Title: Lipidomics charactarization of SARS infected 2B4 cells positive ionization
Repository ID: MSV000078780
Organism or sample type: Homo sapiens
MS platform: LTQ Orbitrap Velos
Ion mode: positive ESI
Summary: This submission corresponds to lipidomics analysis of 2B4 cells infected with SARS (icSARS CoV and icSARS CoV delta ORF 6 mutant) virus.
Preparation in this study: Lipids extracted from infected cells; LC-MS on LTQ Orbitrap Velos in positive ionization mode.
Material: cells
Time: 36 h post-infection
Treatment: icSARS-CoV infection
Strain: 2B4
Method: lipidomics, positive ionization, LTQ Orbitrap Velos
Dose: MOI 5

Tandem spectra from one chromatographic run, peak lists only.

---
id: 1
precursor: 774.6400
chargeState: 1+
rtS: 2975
moz: [184.034, 185.022, 186.029, 385.268, 390.266, 414.280, 633.582, 651.578, 731.554]
rel: [1000, 139, 40, 21, 53, 31, 75, 32, 394]

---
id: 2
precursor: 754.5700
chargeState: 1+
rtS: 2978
moz: [361.275, 362.276, 363.272, 365.285, 390.279, 392.306, 393.297, 394.275, 418.311, 574.600, 613.585, 736.617]
rel: [76, 130, 94, 22, 47, 317, 502, 280, 55, 22, 1000, 171]

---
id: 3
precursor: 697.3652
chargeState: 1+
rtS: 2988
moz: [305.282, 323.286, 339.997, 641.485, 678.946, 680.293]
rel: [174, 1000, 248, 50, 23, 769]

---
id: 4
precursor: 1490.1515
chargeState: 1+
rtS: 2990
moz: [718.698, 720.718, 730.663, 732.642, 744.684, 746.654, 758.641, 760.632, 770.794, 772.606, 786.759, 927.741, 929.539, 1431.170]
rel: [291, 98, 59, 331, 832, 1000, 419, 262, 104, 529, 112, 78, 60, 94]

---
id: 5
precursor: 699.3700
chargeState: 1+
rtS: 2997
moz: [305.330, 306.377, 307.378, 323.332, 324.343, 325.348, 340.035, 340.993, 341.988, 643.596, 680.898, 682.305]
rel: [105, 35, 77, 630, 289, 309, 93, 68, 155, 22, 41, 1000]

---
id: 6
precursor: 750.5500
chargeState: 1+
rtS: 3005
moz: [184.040, 185.087, 266.285, 359.301, 361.296, 364.286, 365.271, 366.300, 387.302, 390.311, 392.308, 609.577, 707.549, 732.604]
rel: [69, 25, 28, 115, 160, 1000, 66, 24, 458, 669, 402, 144, 226, 279]

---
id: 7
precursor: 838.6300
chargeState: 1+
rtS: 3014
moz: [184.019, 185.009, 652.618, 653.597, 654.577, 778.593, 779.619]
rel: [1000, 42, 22, 911, 41, 110, 46]

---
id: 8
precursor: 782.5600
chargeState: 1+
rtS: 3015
moz: [184.016, 599.530, 601.612, 613.661, 627.569, 639.609, 640.642, 641.601, 642.290, 722.752, 723.522, 724.233]
rel: [524, 121, 22, 21, 129, 70, 179, 1000, 37, 37, 684, 32]

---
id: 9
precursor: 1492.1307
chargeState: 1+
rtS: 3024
moz: [605.558, 720.771, 732.675, 734.632, 745.952, 746.645, 747.693, 758.654, 759.920, 760.637, 772.730, 774.553, 788.734, 929.651]
rel: [201, 111, 708, 101, 113, 1000, 84, 89, 90, 742, 125, 192, 95, 92]

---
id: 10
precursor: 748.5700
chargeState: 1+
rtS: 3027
moz: [184.060, 185.062, 186.064, 364.292, 385.296, 605.630, 606.645, 607.629]
rel: [362, 81, 28, 92, 40, 84, 130, 1000]

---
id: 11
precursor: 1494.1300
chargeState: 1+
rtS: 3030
moz: [706.558, 720.650, 732.590, 733.612, 734.616, 746.610, 747.672, 748.632, 760.615, 761.650, 762.640, 774.634, 788.612, 1435.206]
rel: [245, 90, 347, 124, 873, 179, 222, 283, 1000, 229, 281, 158, 431, 143]

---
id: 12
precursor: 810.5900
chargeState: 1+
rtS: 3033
moz: [184.012, 184.914, 625.570, 627.567, 655.606, 669.664, 750.580, 751.566, 752.580]
rel: [791, 40, 53, 180, 144, 52, 78, 1000, 30]

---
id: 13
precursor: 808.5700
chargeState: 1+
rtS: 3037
moz: [184.020, 185.018, 526.358, 625.628, 628.630, 639.592, 653.552, 667.597, 748.628, 749.547, 750.454, 790.690]
rel: [1000, 21, 20, 90, 25, 53, 28, 134, 54, 475, 20, 43]

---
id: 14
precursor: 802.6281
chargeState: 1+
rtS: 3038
moz: [184.013, 185.019, 186.020, 198.027, 385.251, 418.303, 603.580, 617.642, 661.671, 743.539, 759.562, 760.610, 784.682]
rel: [1000, 57, 24, 31, 48, 146, 103, 57, 46, 23, 136, 34, 34]

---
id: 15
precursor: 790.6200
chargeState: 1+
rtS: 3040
moz: [184.034, 185.033, 186.060, 406.332, 605.601, 649.597]
rel: [1000, 251, 67, 42, 112, 43]

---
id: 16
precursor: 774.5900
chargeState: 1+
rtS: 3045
moz: [184.022, 185.007, 186.017, 385.247, 390.251, 605.602, 631.709, 632.620, 633.607, 731.534]
rel: [1000, 84, 25, 45, 131, 50, 25, 35, 358, 111]

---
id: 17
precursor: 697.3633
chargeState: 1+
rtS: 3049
moz: [305.279, 323.297, 339.982, 680.268]
rel: [168, 1000, 245, 752]

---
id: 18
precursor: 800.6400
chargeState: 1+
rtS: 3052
moz: [184.040, 184.999, 186.021, 659.639, 677.682, 757.565, 782.689]
rel: [1000, 183, 43, 56, 22, 212, 25]

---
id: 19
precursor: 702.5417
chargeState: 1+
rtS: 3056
moz: [339.286, 364.243, 390.262, 392.279, 684.574]
rel: [277, 1000, 29, 61, 153]

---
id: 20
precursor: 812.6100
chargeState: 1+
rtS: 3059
moz: [184.003, 185.010, 627.556, 628.550, 629.648, 725.559, 752.565, 753.571, 793.698, 794.672]
rel: [1000, 82, 883, 48, 25, 22, 205, 135, 21, 65]

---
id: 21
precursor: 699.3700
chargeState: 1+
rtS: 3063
moz: [280.330, 281.319, 306.328, 307.338, 323.309, 324.364, 325.375, 339.962, 342.027, 553.635, 643.505, 680.613, 681.516, 682.375]
rel: [79, 40, 67, 89, 608, 307, 245, 116, 86, 35, 68, 52, 189, 1000]

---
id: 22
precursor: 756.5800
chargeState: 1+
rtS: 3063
moz: [95.085, 107.085, 109.101, 146.981, 184.073, 294.316, 295.318, 296.323, 363.289, 364.292, 365.295, 392.292, 393.294, 394.297]
rel: [58, 29, 47, 42, 1000, 51, 55, 27, 266, 495, 332, 70, 121, 52]

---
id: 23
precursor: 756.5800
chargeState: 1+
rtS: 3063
moz: [184.024, 363.281, 364.278, 365.283, 366.254, 391.351, 392.305, 393.301, 394.292, 615.596, 697.547, 738.624]
rel: [98, 175, 393, 297, 48, 24, 656, 1000, 557, 214, 153, 325]

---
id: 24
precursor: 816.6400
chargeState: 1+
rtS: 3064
moz: [184.002, 184.987, 186.031, 631.603, 675.558, 757.532, 773.591]
rel: [1000, 189, 39, 125, 25, 109, 31]

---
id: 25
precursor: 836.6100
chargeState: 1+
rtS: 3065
moz: [184.011, 185.010, 651.572, 653.589, 776.635, 777.566]
rel: [625, 37, 1000, 47, 54, 267]

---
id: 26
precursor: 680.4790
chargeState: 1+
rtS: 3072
moz: [184.104, 474.552, 500.582, 547.136, 557.644, 567.396, 568.470, 623.485, 624.448, 645.568, 654.516, 662.558, 663.591, 671.614]
rel: [123, 33, 58, 31, 30, 29, 74, 159, 1000, 74, 44, 787, 217, 54]

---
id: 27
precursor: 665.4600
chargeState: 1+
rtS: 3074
moz: [552.358, 553.352, 608.455, 609.412, 610.192]
rel: [55, 130, 229, 1000, 39]

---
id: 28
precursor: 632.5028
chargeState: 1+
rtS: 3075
moz: [265.231, 293.272, 341.316, 342.309, 347.257, 447.174, 503.226, 557.630, 558.753, 559.462, 577.427, 613.733, 614.781, 615.519]
rel: [197, 162, 151, 91, 140, 296, 1000, 90, 126, 308, 262, 133, 344, 416]

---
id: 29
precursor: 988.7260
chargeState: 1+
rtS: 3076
moz: [544.358, 577.526, 603.752, 611.548, 646.707, 689.789, 713.696, 917.731, 945.786, 953.765, 960.073, 961.881, 970.613, 971.528]
rel: [125, 125, 167, 126, 304, 407, 114, 128, 282, 111, 165, 449, 1000, 687]

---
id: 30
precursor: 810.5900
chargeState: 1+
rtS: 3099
moz: [184.008, 184.988, 625.534, 627.552, 655.595, 669.614, 750.614, 751.553, 752.566]
rel: [1000, 26, 145, 175, 47, 75, 108, 959, 49]

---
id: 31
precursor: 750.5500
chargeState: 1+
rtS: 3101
moz: [184.010, 266.257, 359.247, 361.253, 364.249, 365.249, 366.300, 387.286, 390.253, 392.292, 609.577, 707.526, 732.557]
rel: [59, 26, 100, 157, 1000, 48, 26, 423, 617, 367, 154, 52, 280]

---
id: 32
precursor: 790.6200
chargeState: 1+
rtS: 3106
moz: [183.996, 184.983, 185.982, 605.547, 649.504, 731.584, 747.517]
rel: [1000, 226, 61, 366, 119, 20, 38]

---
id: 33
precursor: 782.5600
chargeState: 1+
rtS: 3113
moz: [184.036, 389.320, 390.317, 391.316, 392.299, 393.295, 394.301, 599.542, 602.616, 627.565, 641.621, 723.525, 724.152, 764.641]
rel: [578, 106, 196, 137, 340, 474, 243, 184, 82, 127, 390, 1000, 47, 139]

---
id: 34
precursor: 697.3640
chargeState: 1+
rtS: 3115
moz: [305.265, 323.291, 339.989, 573.569, 585.477, 641.490, 679.423, 680.338]
rel: [148, 1000, 231, 31, 29, 284, 128, 732]

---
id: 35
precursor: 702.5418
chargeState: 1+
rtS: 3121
moz: [339.307, 364.275, 390.269, 392.287, 684.597]
rel: [269, 1000, 27, 41, 144]

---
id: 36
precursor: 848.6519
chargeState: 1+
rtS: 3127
moz: [184.006, 184.987, 526.410, 549.459, 577.664, 580.497, 663.647, 665.755, 707.621, 708.528, 747.651, 788.628, 789.598, 830.686]
rel: [1000, 42, 32, 28, 24, 22, 79, 23, 925, 23, 41, 144, 74, 21]

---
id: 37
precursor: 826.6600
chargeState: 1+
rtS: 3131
moz: [184.007, 185.007, 186.021, 341.353, 426.375, 627.575, 641.701, 664.726, 685.734, 725.629, 766.655, 767.572, 783.660, 808.676]
rel: [1000, 215, 50, 21, 25, 789, 37, 47, 76, 22, 61, 100, 52, 24]

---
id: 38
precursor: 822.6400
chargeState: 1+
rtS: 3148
moz: [184.033, 185.016, 526.337, 554.358, 637.602, 639.577, 681.639, 762.678, 763.621]
rel: [1000, 35, 35, 39, 29, 26, 657, 43, 208]

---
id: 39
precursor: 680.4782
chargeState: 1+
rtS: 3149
moz: [184.086, 567.420, 568.347, 622.547, 623.502, 624.440, 662.519, 663.549]
rel: [22, 49, 89, 22, 234, 1000, 117, 48]

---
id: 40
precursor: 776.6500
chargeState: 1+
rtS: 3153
moz: [184.042, 185.036, 186.035, 385.279, 390.270, 392.309, 733.577, 758.573]
rel: [1000, 217, 68, 82, 31, 237, 92, 59]

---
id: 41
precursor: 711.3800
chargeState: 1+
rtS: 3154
moz: [319.321, 337.332, 339.988, 564.594, 655.538, 692.508, 694.292]
rel: [200, 1000, 216, 21, 106, 22, 666]

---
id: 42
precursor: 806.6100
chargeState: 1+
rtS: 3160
moz: [184.049, 385.292, 386.294, 387.305, 392.308, 392.958, 415.363, 418.364, 420.363, 421.364, 422.360, 446.374, 665.673, 788.692]
rel: [177, 70, 149, 85, 1000, 56, 545, 137, 327, 470, 251, 200, 141, 313]

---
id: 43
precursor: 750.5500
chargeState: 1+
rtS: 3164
moz: [184.022, 185.014, 186.047, 266.223, 359.247, 361.274, 364.259, 365.231, 387.288, 390.277, 392.304, 609.572, 707.610, 732.569]
rel: [354, 103, 48, 29, 116, 168, 1000, 55, 457, 626, 356, 147, 45, 309]

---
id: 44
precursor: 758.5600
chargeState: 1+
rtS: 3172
moz: [184.030, 368.303, 390.248, 391.257, 392.267, 418.327, 419.315, 420.298, 589.580, 596.610, 617.599, 740.631]
rel: [1000, 25, 73, 105, 68, 41, 73, 48, 31, 29, 131, 54]

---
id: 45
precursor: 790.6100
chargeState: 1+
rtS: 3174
moz: [184.033, 185.022, 186.028, 605.572, 606.255, 649.559, 747.562]
rel: [378, 90, 31, 1000, 34, 109, 27]

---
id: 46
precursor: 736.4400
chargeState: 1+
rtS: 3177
moz: [184.037, 185.036, 186.044, 294.303, 322.003, 322.982, 361.371, 362.371, 379.401, 380.376, 611.601, 612.575, 718.790, 719.427]
rel: [1000, 230, 65, 55, 167, 50, 70, 243, 254, 691, 61, 62, 82, 367]

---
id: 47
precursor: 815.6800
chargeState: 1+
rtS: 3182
moz: [184.012, 185.017, 185.994, 630.609, 796.743, 797.738]
rel: [1000, 197, 47, 43, 89, 177]

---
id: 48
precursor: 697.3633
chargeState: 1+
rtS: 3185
moz: [305.285, 323.305, 340.038, 529.416, 585.544, 641.521, 678.959, 680.238]
rel: [114, 527, 142, 24, 81, 1000, 21, 538]

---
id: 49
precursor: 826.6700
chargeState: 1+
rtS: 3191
moz: [184.023, 184.999, 186.023, 627.579, 641.680, 646.727, 684.619, 685.622, 766.772, 767.567, 783.631, 784.623, 808.666]
rel: [1000, 76, 21, 810, 30, 31, 20, 151, 21, 55, 67, 22, 202]

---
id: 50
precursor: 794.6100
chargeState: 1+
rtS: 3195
moz: [183.990, 184.914, 378.253, 389.282, 406.259, 417.316, 526.347, 639.639, 653.555, 654.175, 735.549, 776.609]
rel: [1000, 36, 71, 53, 153, 40, 34, 45, 871, 43, 402, 45]

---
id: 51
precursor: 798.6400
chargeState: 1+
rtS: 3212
moz: [184.035, 185.066, 502.476, 530.414, 599.553, 613.652, 636.687, 657.625, 658.296, 664.492, 737.567, 738.625, 739.609, 755.554]
rel: [1000, 45, 20, 23, 21, 47, 59, 605, 40, 27, 22, 251, 379, 44]

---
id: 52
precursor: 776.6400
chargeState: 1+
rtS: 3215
moz: [184.018, 185.029, 186.028, 385.266, 390.278, 392.286, 652.630, 758.572]
rel: [1000, 235, 74, 56, 22, 144, 180, 31]

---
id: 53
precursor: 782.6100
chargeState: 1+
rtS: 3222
moz: [184.057, 362.290, 390.305, 420.369, 421.355, 422.333, 446.380, 590.648, 602.633, 604.640, 620.617, 641.621, 723.531, 764.630]
rel: [95, 54, 75, 168, 257, 129, 63, 57, 1000, 106, 423, 125, 190, 91]

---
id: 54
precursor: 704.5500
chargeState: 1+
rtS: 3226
moz: [184.023, 184.985, 313.263, 341.289, 364.251, 365.245, 366.248, 392.289, 563.543, 686.607]
rel: [227, 31, 204, 51, 196, 62, 36, 1000, 34, 195]

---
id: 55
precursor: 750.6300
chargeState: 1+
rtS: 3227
moz: [184.033, 185.011, 186.066, 359.273, 361.251, 364.268, 387.311, 390.297, 392.311, 609.533, 732.576]
rel: [1000, 333, 122, 31, 62, 373, 149, 224, 110, 37, 121]

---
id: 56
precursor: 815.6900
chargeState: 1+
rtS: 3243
moz: [184.030, 184.999, 186.081, 630.674, 796.741, 797.742]
rel: [1000, 240, 61, 106, 43, 228]

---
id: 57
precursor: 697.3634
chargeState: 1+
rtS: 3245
moz: [305.302, 311.318, 323.303, 340.023, 473.312, 529.405, 557.430, 573.565, 585.472, 623.614, 641.509, 678.600, 679.749, 680.402]
rel: [172, 73, 1000, 212, 72, 60, 28, 54, 40, 31, 543, 50, 464, 699]

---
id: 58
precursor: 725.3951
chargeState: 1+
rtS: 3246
moz: [333.337, 339.994, 351.344, 361.252, 362.262, 364.253, 365.254, 666.498, 669.629, 681.543, 682.655, 707.737, 708.398]
rel: [232, 197, 1000, 73, 83, 335, 287, 56, 24, 21, 32, 234, 373]

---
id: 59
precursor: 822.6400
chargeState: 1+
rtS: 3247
moz: [184.018, 185.000, 549.500, 551.564, 637.649, 639.524, 642.755, 681.631, 762.609, 763.616, 764.561, 779.619, 780.604, 804.705]
rel: [1000, 40, 34, 40, 43, 38, 30, 703, 37, 434, 38, 192, 25, 28]

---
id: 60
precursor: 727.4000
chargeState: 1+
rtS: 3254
moz: [333.340, 334.413, 335.373, 340.048, 341.041, 342.012, 351.342, 352.412, 353.406, 363.342, 364.340, 365.304, 668.552, 710.270]
rel: [222, 103, 122, 104, 77, 177, 741, 418, 563, 48, 149, 103, 169, 1000]

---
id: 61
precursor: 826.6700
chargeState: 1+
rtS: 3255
moz: [184.013, 185.005, 341.291, 627.558, 628.215, 641.599, 685.628, 725.575, 766.639, 767.552, 783.659, 808.717]
rel: [1000, 96, 21, 707, 21, 36, 296, 26, 30, 69, 23, 94]

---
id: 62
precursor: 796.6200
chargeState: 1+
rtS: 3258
moz: [184.012, 184.987, 591.595, 613.663, 615.636, 616.636, 655.602, 736.621, 737.579, 753.584, 779.542]
rel: [1000, 43, 22, 39, 43, 31, 667, 85, 801, 53, 20]

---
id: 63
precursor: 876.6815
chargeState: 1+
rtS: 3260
moz: [183.997, 577.547, 592.514, 603.616, 691.664, 693.636, 735.664, 745.674, 858.599, 859.745]
rel: [1000, 116, 30, 41, 70, 28, 193, 38, 22, 29]

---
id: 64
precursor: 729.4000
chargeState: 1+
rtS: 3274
moz: [335.318, 339.287, 340.216, 351.323, 352.349, 353.348, 390.255, 391.269, 392.267, 393.271, 669.517, 670.485, 711.765, 712.456]
rel: [159, 243, 247, 236, 441, 675, 1000, 910, 592, 592, 243, 213, 743, 572]

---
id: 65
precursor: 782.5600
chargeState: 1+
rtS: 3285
moz: [183.977, 363.241, 390.287, 391.293, 392.265, 393.269, 420.294, 421.291, 599.517, 602.590, 620.599, 641.571, 723.488, 764.596]
rel: [383, 98, 82, 289, 716, 93, 360, 84, 172, 171, 69, 702, 1000, 183]

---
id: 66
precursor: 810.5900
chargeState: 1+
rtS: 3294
moz: [184.016, 392.283, 393.275, 625.542, 627.559, 629.654, 630.711, 647.749, 648.669, 669.636, 750.636, 751.572, 752.610, 792.692]
rel: [660, 32, 40, 129, 132, 73, 105, 35, 57, 147, 505, 1000, 40, 81]

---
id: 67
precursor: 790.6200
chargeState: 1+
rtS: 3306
moz: [184.027, 185.002, 185.998, 605.576, 649.566, 747.536]
rel: [1000, 135, 33, 262, 65, 24]

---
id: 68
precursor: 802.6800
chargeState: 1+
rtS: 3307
moz: [184.004, 640.640, 641.356, 661.642, 759.559]
rel: [129, 1000, 36, 178, 34]

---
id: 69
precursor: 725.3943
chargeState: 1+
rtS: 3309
moz: [333.345, 339.986, 351.339, 364.267, 365.263, 666.600, 706.761, 708.306]
rel: [235, 187, 1000, 84, 74, 23, 24, 562]

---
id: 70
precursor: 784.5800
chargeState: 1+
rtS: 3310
moz: [184.010, 364.290, 392.296, 393.293, 394.294, 420.313, 421.332, 422.330, 604.613, 622.643, 643.622, 724.536, 725.521, 766.663]
rel: [1000, 67, 298, 332, 147, 147, 238, 146, 60, 164, 437, 313, 364, 268]

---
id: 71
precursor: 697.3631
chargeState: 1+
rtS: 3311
moz: [305.280, 311.330, 323.287, 340.010, 529.384, 573.658, 585.431, 599.550, 623.423, 640.763, 641.479, 678.688, 679.761, 680.372]
rel: [173, 60, 1000, 243, 25, 51, 27, 46, 53, 23, 369, 57, 544, 629]

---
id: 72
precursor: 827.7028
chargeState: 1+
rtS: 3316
moz: [184.010, 185.017, 627.740, 628.576, 684.669, 685.652, 686.651, 809.726, 827.700]
rel: [1000, 44, 28, 170, 36, 69, 545, 183, 29]

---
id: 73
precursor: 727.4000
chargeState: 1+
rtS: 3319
moz: [333.356, 340.088, 351.404, 352.340, 353.345, 363.328, 364.245, 365.274, 586.611, 668.571, 671.609, 684.633, 709.525, 710.388]
rel: [197, 162, 919, 364, 498, 128, 737, 360, 182, 489, 183, 110, 639, 1000]

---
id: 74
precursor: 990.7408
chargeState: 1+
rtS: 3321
moz: [395.254, 648.825, 666.753, 681.571, 691.786, 692.778, 772.337, 854.805, 865.559, 890.704, 908.631, 937.103, 972.889, 979.555]
rel: [163, 267, 644, 251, 239, 189, 154, 269, 185, 153, 161, 199, 1000, 412]

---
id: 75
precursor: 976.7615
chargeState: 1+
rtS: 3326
moz: [620.650, 631.686, 632.783, 633.681, 634.674, 649.741, 650.777, 651.674, 652.675, 653.691, 813.810, 814.724, 840.714, 958.915]
rel: [22, 40, 76, 78, 136, 36, 62, 55, 1000, 21, 25, 115, 51, 42]

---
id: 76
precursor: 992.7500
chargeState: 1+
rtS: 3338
moz: [235.095, 309.328, 388.277, 635.800, 649.757, 650.836, 663.834, 668.877, 684.334, 691.844, 856.578, 858.682, 974.831, 975.774]
rel: [157, 226, 199, 219, 185, 364, 229, 192, 215, 227, 413, 210, 1000, 770]

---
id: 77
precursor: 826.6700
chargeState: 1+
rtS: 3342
moz: [184.019, 184.990, 627.568, 628.307, 641.599, 683.717, 684.669, 685.638, 686.271, 767.555, 808.780]
rel: [985, 37, 606, 24, 27, 42, 89, 1000, 48, 43, 22]

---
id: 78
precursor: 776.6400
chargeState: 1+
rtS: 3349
moz: [184.018, 185.006, 185.989, 385.263, 387.270, 390.244, 392.294, 577.557, 591.568, 634.603, 635.593, 652.634, 733.617, 758.591]
rel: [678, 153, 59, 345, 60, 141, 1000, 62, 221, 27, 227, 60, 47, 150]

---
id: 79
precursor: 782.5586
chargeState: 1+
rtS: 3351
moz: [184.013, 363.271, 391.305, 392.291, 393.287, 420.307, 421.349, 599.532, 602.615, 620.641, 627.588, 641.619, 723.517, 764.633]
rel: [327, 88, 139, 347, 45, 360, 35, 192, 93, 40, 39, 238, 1000, 108]

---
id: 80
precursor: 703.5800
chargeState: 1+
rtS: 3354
moz: [184.013, 184.809, 339.276, 340.275, 364.254, 365.274, 685.593]
rel: [1000, 21, 85, 95, 320, 313, 243]

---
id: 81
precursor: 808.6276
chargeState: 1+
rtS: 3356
moz: [184.025, 389.305, 392.293, 417.343, 420.316, 446.345, 625.542, 628.648, 646.641, 667.617, 749.532, 790.634]
rel: [132, 323, 133, 71, 1000, 33, 29, 71, 30, 116, 142, 155]

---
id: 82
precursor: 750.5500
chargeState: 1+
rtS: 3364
moz: [184.000, 185.000, 185.974, 359.226, 361.251, 364.232, 365.240, 387.253, 390.254, 392.258, 609.577, 626.587, 707.518, 732.544]
rel: [507, 137, 55, 80, 166, 1000, 58, 445, 656, 320, 161, 64, 50, 331]

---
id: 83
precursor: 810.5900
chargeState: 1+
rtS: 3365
moz: [184.004, 390.276, 420.292, 421.292, 422.307, 625.539, 627.563, 630.639, 648.721, 669.640, 750.601, 751.558, 752.589, 792.657]
rel: [686, 156, 250, 387, 220, 192, 158, 360, 184, 448, 207, 1000, 113, 178]

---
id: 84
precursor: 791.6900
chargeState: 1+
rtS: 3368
moz: [184.043, 185.031, 186.015, 606.601, 650.600, 772.767, 773.741]
rel: [1000, 245, 78, 114, 53, 32, 76]

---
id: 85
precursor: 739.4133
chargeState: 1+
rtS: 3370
moz: [265.234, 303.219, 339.970, 347.356, 365.356, 378.237, 379.274, 475.298, 598.534, 603.558, 614.573, 680.561, 683.553, 722.288]
rel: [57, 35, 186, 269, 1000, 66, 48, 34, 30, 83, 26, 26, 38, 490]

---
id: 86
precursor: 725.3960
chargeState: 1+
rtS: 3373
moz: [333.327, 339.956, 351.340, 361.260, 362.269, 364.237, 365.257, 627.648, 666.545, 669.576, 681.618, 682.528, 707.727, 708.424]
rel: [263, 191, 1000, 134, 178, 591, 445, 51, 210, 163, 62, 55, 338, 466]

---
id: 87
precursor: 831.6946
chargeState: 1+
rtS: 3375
moz: [184.019, 184.985, 669.684, 690.728, 705.515, 772.571, 773.594, 787.594, 788.590, 813.736]
rel: [1000, 48, 120, 21, 29, 39, 25, 63, 76, 302]

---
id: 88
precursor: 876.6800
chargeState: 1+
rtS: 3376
moz: [184.005, 311.310, 526.334, 566.363, 575.647, 577.537, 603.578, 605.658, 691.650, 735.665, 745.702, 817.727, 858.744, 859.738]
rel: [1000, 26, 72, 22, 23, 257, 112, 41, 124, 376, 33, 57, 25, 41]

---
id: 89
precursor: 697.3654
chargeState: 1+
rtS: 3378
moz: [305.299, 311.322, 312.317, 323.295, 340.011, 573.482, 585.499, 599.588, 641.472, 678.740, 680.158, 680.896]
rel: [151, 72, 27, 880, 231, 54, 30, 95, 420, 99, 1000, 27]

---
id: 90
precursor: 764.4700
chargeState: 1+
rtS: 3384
moz: [184.017, 184.995, 186.008, 322.003, 323.039, 378.332, 389.446, 390.420, 407.423, 408.434, 579.585, 623.539, 640.623, 747.319]
rel: [995, 262, 149, 214, 51, 94, 137, 420, 342, 1000, 88, 319, 353, 459]

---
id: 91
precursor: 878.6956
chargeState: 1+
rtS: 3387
moz: [184.010, 184.947, 577.576, 579.623, 592.551, 605.595, 737.700, 747.705, 761.687, 819.723]
rel: [1000, 45, 34, 29, 52, 27, 96, 36, 30, 25]
